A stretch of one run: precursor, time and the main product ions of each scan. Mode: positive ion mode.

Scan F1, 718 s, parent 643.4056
325.0201 64
353.1875 62
371.2644 29
485.3584 28
501.2939 46
502.2870 75
511.2520 28
537.1126 30
538.3255 28
555.2804 50
561.1872 42
562.1435 34
598.2576 38
599.2401 99
611.1223 30
612.1576 34
623.2484 33
624.2742 100
625.3700 47
626.2665 41
627.1324 44
641.3268 49

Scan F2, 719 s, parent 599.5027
232.8989 20
259.0291 20
280.2561 33
287.1568 100
288.1704 21
303.0936 68
306.1431 28
327.0753 24
411.0883 22
511.2688 23
553.3505 27
555.1960 48
567.0989 28
576.0854 21
576.6783 20
580.1870 50
580.3771 30
581.1091 55
581.4084 21
583.1082 23
583.3679 30
588.9594 19

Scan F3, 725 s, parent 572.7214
190.1525 5
199.0866 4
241.1902 6
287.1360 4
288.1584 6
298.1320 7
299.1093 7
300.1139 7
310.1904 34
311.1831 8
354.1514 80
355.1638 18
424.0822 9
438.1673 11
450.1247 8
451.1779 5
485.1557 8
516.2321 6
517.2263 100
518.2178 48
519.2119 5
528.2178 9

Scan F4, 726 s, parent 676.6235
218.0466 13
232.1074 6
236.1674 5
336.1467 80
337.1021 20
350.1706 51
351.0838 7
352.1615 5
354.1535 10
368.1825 7
449.2902 15
463.2418 32
464.2144 7
549.2576 46
550.2289 12
563.2605 100
564.2875 30
565.2295 5
572.2319 9

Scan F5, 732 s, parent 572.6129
175.9382 4
190.0632 6
241.1180 11
255.0360 5
256.0941 5
288.0933 4
298.0872 7
310.1943 38
311.1039 5
326.1784 9
354.1262 100
355.1613 23
424.1425 6
438.1106 10
450.1852 18
516.2296 5
517.2083 86
518.2497 32
519.0813 4
527.2594 4
528.3167 13
529.2197 6

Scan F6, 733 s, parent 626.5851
262.0219 6
317.1315 81
318.0867 11
594.1932 100
595.2314 39
596.2141 7

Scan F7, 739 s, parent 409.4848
123.0839 7
199.1009 9
211.1086 84
212.1204 10
213.1077 5
225.1009 6
239.1021 5
241.0950 6
245.1662 7
251.0948 12
253.1433 6
266.0896 4
267.1364 12
269.1395 100
270.1001 20
285.1083 7
286.1708 5
321.2216 4
339.2072 6
391.2577 24

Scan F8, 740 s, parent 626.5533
262.0818 4
273.1521 5
317.1244 81
318.1440 17
319.1219 7
325.1247 38
326.1227 4
415.2157 6
419.2212 6
594.1719 100
595.1328 28
595.3320 12
596.2451 7
607.1064 6
608.5811 12
609.4413 5
611.2880 7

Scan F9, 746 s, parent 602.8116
227.0419 5
230.9780 8
247.0741 5
248.0600 5
255.0562 5
264.2500 9
265.0790 4
282.2865 12
283.1153 5
287.1023 100
288.1138 8
300.1853 5
300.3655 8
303.1111 61
304.1128 13
305.1598 6
558.2177 5
584.3312 10

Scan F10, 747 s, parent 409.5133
123.0796 7
171.1072 10
173.1019 9
199.0944 8
211.1079 77
212.1554 15
215.1206 6
251.1456 16
253.0160 7
263.1168 6
265.1117 8
267.1232 14
269.1435 100
270.1272 19
285.0970 13
321.1927 8
333.2642 6
339.1500 8
364.2893 7
390.2253 6
391.2383 46
392.3327 14

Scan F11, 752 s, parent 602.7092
165.0909 6
173.0384 5
198.9426 5
209.0790 5
210.0981 8
232.1613 5
275.0892 7
282.2319 27
283.2690 8
287.1082 100
288.1620 29
300.2816 26
303.1091 79
304.1256 18
468.3609 6
545.4263 9
548.4054 7
569.2567 34
570.2225 5
583.4232 7
584.3609 11
586.2726 5

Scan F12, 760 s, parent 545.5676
149.0537 19
177.0809 22
225.1469 23
339.1893 28
353.1780 15
365.1036 52
367.0876 20
369.1566 100
370.1523 43
395.1618 87
396.2113 23
495.2014 42
496.1752 22
501.1046 17
502.1133 19
512.0145 18
513.1754 61
514.2683 24
526.0425 25
526.9205 43
528.1802 28
529.4187 20

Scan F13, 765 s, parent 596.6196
259.1855 12
264.2657 12
275.1387 32
276.2617 30
287.1820 32
288.1626 12
294.2917 69
295.2469 13
303.1201 71
304.0737 8
339.2366 8
493.3409 87
494.3406 24
519.3976 11
543.3210 12
548.3413 10
560.3870 22
561.3745 27
562.3759 11
578.3696 100
579.4190 27
580.2903 11

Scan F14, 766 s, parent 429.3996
257.1944 8
283.2259 7
285.1805 8
286.1499 7
287.1213 8
309.2964 4
311.2744 5
315.1932 5
383.2498 25
384.3060 5
393.2891 37
394.2961 11
410.3506 6
411.2973 100
412.2598 19

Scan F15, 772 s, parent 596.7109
264.2481 13
275.1284 45
276.2197 27
287.1474 56
294.2721 97
295.2962 22
303.1103 74
304.1183 11
326.1696 9
402.3200 9
493.3682 80
494.2931 26
511.2259 15
519.3021 12
533.3627 12
543.3962 9
548.3607 21
560.3589 29
561.4080 31
578.4128 100
579.3380 32
580.3512 16

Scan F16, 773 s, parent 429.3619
257.2211 5
283.1545 5
285.2064 18
286.1491 5
287.0884 9
301.1647 7
303.1532 6
309.1943 6
311.3052 23
315.1504 6
323.1392 6
327.1762 5
365.2538 8
383.2473 24
384.3154 6
391.2405 5
393.2682 46
394.2813 15
409.2669 40
410.2943 21
411.2819 100
412.3258 10

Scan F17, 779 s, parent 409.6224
199.0715 12
211.0966 15
225.1231 12
227.0460 11
249.1707 20
251.1324 14
265.1999 16
267.1328 57
269.1582 21
283.1268 35
284.1448 82
285.1486 56
307.1434 17
313.2288 13
321.1993 17
325.2398 16
351.2119 16
353.2044 15
365.2652 22
391.2809 100
392.2966 23
393.2615 14

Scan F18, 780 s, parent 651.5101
262.0340 5
313.1179 5
317.1448 33
318.1656 12
325.1195 100
326.1046 21
355.1082 43
356.1023 8
357.0817 29
449.1475 9
453.1690 11
461.0583 13
462.1231 8
479.2324 9
485.2157 12
567.1821 6
614.2184 6
619.2651 18
620.3902 5
632.3201 12
633.2763 9
649.3864 18

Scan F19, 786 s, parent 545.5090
149.0733 16
150.1321 8
176.7840 13
177.0488 21
339.1346 48
340.0366 10
350.0679 8
365.0978 50
367.1331 21
369.1707 73
370.1973 10
393.2532 7
395.0805 52
396.1572 27
397.1839 11
485.1278 10
495.2110 43
496.1603 14
513.1773 100
514.0723 17
514.3097 13
526.9657 8

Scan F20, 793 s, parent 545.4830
149.0668 13
150.1134 7
177.1083 32
275.0267 10
287.1697 9
339.1207 22
365.0867 31
366.0772 7
367.1776 17
369.1177 100
370.1237 15
395.0981 65
396.1052 16
487.0161 7
495.2539 26
496.1718 9
513.2070 45
514.1586 8
526.3708 7
526.9723 19
528.9768 8
529.3055 8

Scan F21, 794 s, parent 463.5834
355.1999 100
356.2143 15
421.2255 5
433.6782 4
444.1575 5
445.2016 54
446.1841 15
447.3772 4

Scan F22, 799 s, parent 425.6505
239.1134 9
255.1207 36
281.1448 12
283.1153 65
284.1408 10
285.1596 14
299.1327 15
301.1633 24
309.1852 13
323.1796 10
337.1785 12
355.2087 11
363.3779 9
379.2642 41
380.2459 13
381.2761 24
383.2115 12
397.2617 29
398.3568 8
407.2643 100
408.2317 21
409.3002 26

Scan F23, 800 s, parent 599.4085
296.3267 18
303.0599 31
383.2379 16
405.0694 21
409.1692 14
467.2362 34
511.2692 14
539.1829 22
554.1583 15
555.2533 49
563.3876 20
563.7105 15
567.2591 68
568.1376 30
569.4205 15
580.3409 47
580.5000 19
581.3403 87
582.4149 100
583.3036 23
583.4698 14
590.6675 14

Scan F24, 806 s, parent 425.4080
239.1029 10
255.1106 26
283.1108 42
284.1594 15
299.1316 21
300.0793 16
301.1487 21
337.0898 10
365.1929 9
379.2789 36
380.3114 11
381.3089 16
383.2142 14
391.3057 18
397.2987 17
398.3239 12
405.2162 15
406.2736 23
407.2648 100
408.2710 48
409.2756 24
423.1389 19

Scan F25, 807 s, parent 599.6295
204.9485 12
303.0527 15
327.1812 12
387.2256 15
388.1250 15
389.0811 12
391.2101 10
423.1058 12
443.3704 19
471.3885 12
511.3089 25
555.2095 25
556.2726 14
563.1913 22
567.2585 45
568.1190 17
580.4212 36
581.1990 84
581.4304 15
582.0620 13
582.2579 37
583.3959 100

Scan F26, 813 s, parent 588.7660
252.1943 14
263.2811 8
264.2276 18
265.2346 25
270.2900 10
280.2659 16
281.8354 4
282.2932 93
283.2718 13
289.1293 6
298.1353 5
300.2769 100
301.2726 14
316.2395 5
378.0847 6
570.4304 44
571.3311 20
572.2982 5

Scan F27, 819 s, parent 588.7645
201.1469 4
263.1584 9
264.2628 27
265.3290 9
270.2661 7
273.0911 5
280.2916 21
282.2643 100
283.2717 19
288.0243 7
300.2728 96
301.2439 21
316.1749 9
330.1813 18
529.4198 5
535.4290 7
552.2834 9
570.4401 28
571.3082 11
571.5695 4

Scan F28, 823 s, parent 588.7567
252.2100 11
255.0944 7
263.1818 8
264.2733 13
265.3016 16
270.2687 15
273.1534 11
280.2487 12
282.2445 100
283.2620 37
298.1498 4
300.2579 85
301.2292 10
315.0304 6
315.9952 8
330.1358 11
529.3145 5
553.3502 5
570.3639 46
571.3917 18
571.5490 4
572.3942 5

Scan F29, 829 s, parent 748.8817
314.1426 6
337.2716 34
338.2183 7
384.1335 6
412.1358 48
413.1170 9
486.1277 7
730.3532 100
731.3441 44

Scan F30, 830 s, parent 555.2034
222.0791 23
296.2536 58
297.2509 52
298.2839 28
300.2074 32
356.0530 21
371.2984 20
411.2800 27
429.3230 23
449.2550 25
491.3140 19
494.1664 19
508.1451 39
509.2548 22
511.2015 67
513.1770 47
514.2180 23
519.3860 26
535.4415 45
536.0770 20
536.4539 64
538.4360 100

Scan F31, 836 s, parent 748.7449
337.2356 34
338.2250 4
384.1016 7
412.1111 39
486.1136 6
730.3860 100
731.3541 36

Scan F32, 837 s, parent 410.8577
133.1028 9
147.1685 4
189.0580 14
217.0834 7
229.1374 7
257.1257 5
267.1071 7
269.1204 7
283.1097 18
284.1716 8
285.1389 100
286.1346 18
287.1602 4
297.1836 5
311.1492 7
321.2074 9
325.1746 6
339.2193 28
340.1914 5
391.2025 6
393.2823 5

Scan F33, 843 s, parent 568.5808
260.2103 6
262.1950 12
263.2796 7
269.1794 7
280.2399 100
281.1975 16
282.1999 6
301.1736 12
303.1456 6
312.2866 6
371.1425 14
439.1912 10
457.9285 7
521.3749 6
522.2991 11
523.4081 11
533.3650 6
549.2972 22
550.2866 22
550.5082 14
551.2968 20
552.5044 19

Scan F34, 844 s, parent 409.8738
133.1523 7
172.0462 11
189.0511 12
217.1151 7
229.0894 8
241.1331 7
243.0982 5
267.1364 8
269.1493 11
283.1489 22
284.1248 8
285.1426 100
286.1342 18
307.1251 6
311.1057 5
325.1876 10
339.1929 25
353.2124 21
383.3044 6
391.2029 11
392.3155 9
393.2970 24

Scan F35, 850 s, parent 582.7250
259.1568 18
264.2170 8
274.1707 4
276.2438 12
277.1859 8
289.0884 5
294.2111 100
295.2599 20
503.3905 6
523.3220 4
546.2753 10
547.3804 16
564.3452 21
565.3742 8

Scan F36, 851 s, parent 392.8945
113.1356 11
148.9877 100
149.9562 8
166.9408 30
168.0047 6
195.0771 6
260.2048 9
260.7833 7
261.0242 8
267.1715 5
278.7642 22
279.0976 44
279.8076 6
280.1047 5
281.1077 30
375.2464 8
376.3876 5

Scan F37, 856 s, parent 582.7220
259.2129 15
260.1641 8
264.2708 6
276.2678 14
277.2786 5
288.1296 5
294.2501 100
295.2796 14
479.2795 7
480.3538 4
523.3013 5
546.3678 12
547.3141 12
548.4020 6
564.3384 38
565.3400 12

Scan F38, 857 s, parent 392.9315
148.9978 100
150.0010 14
167.0094 22
177.1401 9
195.0721 9
211.0861 9
237.1360 11
249.0852 10
251.1288 13
253.1738 9
259.8515 10
261.0620 14
267.1577 24
268.1271 68
269.1371 37
279.0742 62
281.1554 16
307.1966 10
309.2491 14
321.2020 9
375.2641 18
376.2032 8

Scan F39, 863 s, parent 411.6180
173.1229 7
189.1334 4
251.1873 4
267.1454 11
268.1836 9
269.1608 18
283.1962 9
287.1597 5
309.2122 5
335.2273 8
375.2647 5
393.2760 100
394.2570 30

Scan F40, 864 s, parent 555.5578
189.1740 25
281.0148 21
282.3346 26
297.2687 36
298.3138 70
299.1583 29
313.1392 39
325.0093 20
327.1524 41
371.1741 41
423.2479 21
441.2837 26
467.0994 21
471.1078 21
494.1654 21
511.2134 100
512.2299 21
536.2445 36
537.3085 69
538.3660 60
539.3179 49
553.3628 33

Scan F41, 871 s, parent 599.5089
303.1471 7
313.0876 7
323.2407 9
371.2119 22
405.3620 12
432.2394 22
432.9905 8
443.3480 100
453.3979 7
460.3969 9
461.4108 12
511.1495 9
517.4283 8
518.3112 12
526.4423 11
555.2291 17
580.0914 8
580.4136 35
581.3418 27
582.3130 27
583.3406 18
585.6472 7

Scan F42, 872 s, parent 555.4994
199.0979 26
208.9939 25
267.1098 24
297.3067 32
298.2618 98
299.2449 41
300.2902 45
313.1574 44
327.1648 35
367.1968 29
371.1573 41
391.2216 22
509.1262 27
511.2253 100
511.8093 33
536.3217 28
537.1343 40
537.4153 43
538.5267 37
539.3687 37
550.6439 83
553.3485 27

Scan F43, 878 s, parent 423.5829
155.1141 44
186.0503 5
193.1681 5
197.1342 5
213.1528 4
227.0847 5
249.1068 6
259.1118 25
260.1735 7
263.1245 4
263.2851 5
265.0564 9
266.1363 8
267.1361 13
281.0852 9
281.2640 9
282.2492 6
298.0730 7
307.1365 10
321.1496 8
391.2679 100
392.2737 39

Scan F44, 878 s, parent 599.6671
212.0722 14
282.2206 13
283.0685 15
432.2102 56
433.2208 18
443.3747 100
467.2845 16
473.3219 22
483.3416 12
494.3177 15
509.4624 18
511.2017 28
553.2994 18
554.2408 14
555.2111 56
556.2247 16
563.3310 12
568.1002 14
580.3329 20
581.2012 35
582.4178 17
583.3918 33

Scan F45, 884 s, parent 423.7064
155.0596 29
159.0219 14
171.0339 12
173.1027 21
215.0383 19
217.1173 16
231.1315 14
241.1092 13
257.1219 15
259.1212 16
265.1498 13
267.1793 14
281.2253 14
283.1231 13
335.2380 12
367.3430 13
379.3276 13
391.2375 100
392.2325 24
404.3382 13
405.1351 12
407.3010 43

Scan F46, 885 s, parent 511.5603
197.1366 12
213.0570 11
255.0957 100
256.2528 38
283.2013 51
284.2105 12
303.0576 10
311.3075 14
327.1945 10
343.0182 10
439.0531 10
465.3344 13
467.0524 10
467.4408 9
468.9632 18
469.9962 12
491.2952 13
492.2715 24
493.3785 21
494.2691 9
494.9884 11
507.3357 15

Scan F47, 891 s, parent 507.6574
241.0500 7
311.0814 100
312.0613 20
423.2139 7
455.3344 9
461.1520 5
489.0848 10
491.5006 4
491.6820 4
505.3694 6

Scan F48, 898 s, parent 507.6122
191.1163 12
227.0530 9
231.9910 9
241.0548 8
290.1467 8
311.0472 41
346.2092 11
381.0838 21
381.2888 14
420.3344 9
421.1750 26
422.2133 20
455.5530 11
461.1789 12
462.3295 10
465.1781 8
472.9593 9
488.3906 13
489.2169 100
490.1912 39
490.9613 16
491.3517 21

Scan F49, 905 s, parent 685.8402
242.9590 29
273.8656 39
288.1161 36
337.2408 61
354.9897 21
366.0529 29
475.0858 23
544.3348 25
551.4275 15
581.3033 54
599.2692 100
599.3870 29
600.2692 92
623.3343 17
625.5210 14
630.5533 38
642.1472 36
643.3007 29
643.9296 39
647.6172 13
669.4594 30
677.4280 27

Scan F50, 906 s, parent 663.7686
495.2622 25
496.2721 19
497.3003 5
551.2967 80
552.2909 35
553.2468 4
607.3326 100
608.3094 31

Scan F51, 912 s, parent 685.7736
227.1786 20
286.9666 28
323.2092 37
349.3347 37
360.9592 19
385.1158 24
386.8967 41
449.3340 22
487.2736 67
520.4921 37
542.8363 55
546.0530 19
547.4280 25
583.2880 71
599.2434 100
600.1870 31
622.9905 21
640.1456 29
641.4593 29
651.4022 44
667.3036 30
668.3150 26

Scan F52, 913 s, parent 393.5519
134.1109 6
155.0804 5
171.0491 14
173.0773 100
174.1040 17
187.0586 5
197.0547 4
199.0964 8
209.1021 5
211.0235 5
213.1064 22
221.2450 4
225.0836 5
235.0797 5
239.1076 7
249.1306 10
251.0879 6
267.1854 9
268.1912 7
305.2018 9
375.2886 10

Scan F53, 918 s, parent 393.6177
173.0664 6
199.0731 8
211.0826 9
227.2312 4
251.1470 6
253.1199 7
267.1605 25
268.1399 100
269.1639 36
270.1956 6
283.2167 5
309.1914 5
323.1881 5
335.2428 17
336.2629 4
375.2824 6

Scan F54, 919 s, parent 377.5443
155.0874 6
157.1433 7
171.1210 6
183.0868 13
185.1033 8
197.1288 8
199.1352 7
209.1390 6
211.1296 8
213.0884 11
227.1157 6
237.1282 7
239.2239 9
251.1432 43
252.1459 13
253.1627 29
283.2233 22
293.1646 100
294.1872 20
297.2112 14
307.1863 26
335.1680 9

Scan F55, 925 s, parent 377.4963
155.1027 5
157.0695 8
183.1289 8
185.1021 8
197.0678 6
209.0955 7
211.0563 7
223.0328 6
227.1609 12
237.1086 9
251.1391 39
252.2133 9
253.1398 24
254.1745 7
269.2249 12
279.1542 11
283.2614 15
293.1766 100
294.1675 23
297.2578 15
307.1754 23
335.2294 7

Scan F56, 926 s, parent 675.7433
263.0359 14
271.8052 8
282.1156 8
391.1764 7
392.1785 9
419.1590 93
464.2164 27
536.9545 14
537.3630 11
541.3262 100
542.2928 32
585.3657 7
588.3730 7
618.0218 11
639.3341 7
641.1492 35
649.3034 8
656.0930 13
657.4326 51
657.5367 12
658.4363 7
658.6092 7

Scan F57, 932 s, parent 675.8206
323.1975 12
337.1635 18
419.1710 43
420.2113 16
441.3024 13
462.2608 15
464.3077 13
497.2905 11
541.2212 51
541.4374 21
563.2155 25
564.9906 10
587.3696 12
588.3093 11
591.3148 13
631.3943 13
641.1224 100
656.4406 12
657.3372 26
657.5123 20
658.3612 16
658.6398 17

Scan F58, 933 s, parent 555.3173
281.1028 18
283.1947 23
298.2420 100
299.2626 24
313.0595 25
327.1832 20
371.0988 33
425.2335 25
467.1592 23
493.2404 45
509.4950 18
510.0611 24
511.3499 38
519.3907 23
535.3315 36
536.5402 25
537.4279 21
539.3831 27
550.6749 74
551.3007 88
551.6366 43
553.2850 18

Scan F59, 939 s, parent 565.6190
165.0058 11
209.0585 5
287.1192 100
288.1083 24

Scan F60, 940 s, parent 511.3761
171.0218 37
215.0323 33
256.2267 66
257.1887 25
283.0288 45
283.2297 27
303.1660 76
327.1262 71
343.0562 23
344.1949 28
361.0330 22
377.3516 25
405.1164 48
441.1801 27
465.2646 100
467.2421 86
468.2374 27
469.0863 37
469.4045 39
493.3211 39
494.2468 23
495.3265 65

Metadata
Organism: Fungi
Instrument: amaZon X
Preparation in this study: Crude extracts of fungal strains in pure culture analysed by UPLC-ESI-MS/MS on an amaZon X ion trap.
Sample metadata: setting: root endosphere isolate; material: crude extract of pure fungal culture; method: UPLC-ESI-MS/MS, amaZon X
Project: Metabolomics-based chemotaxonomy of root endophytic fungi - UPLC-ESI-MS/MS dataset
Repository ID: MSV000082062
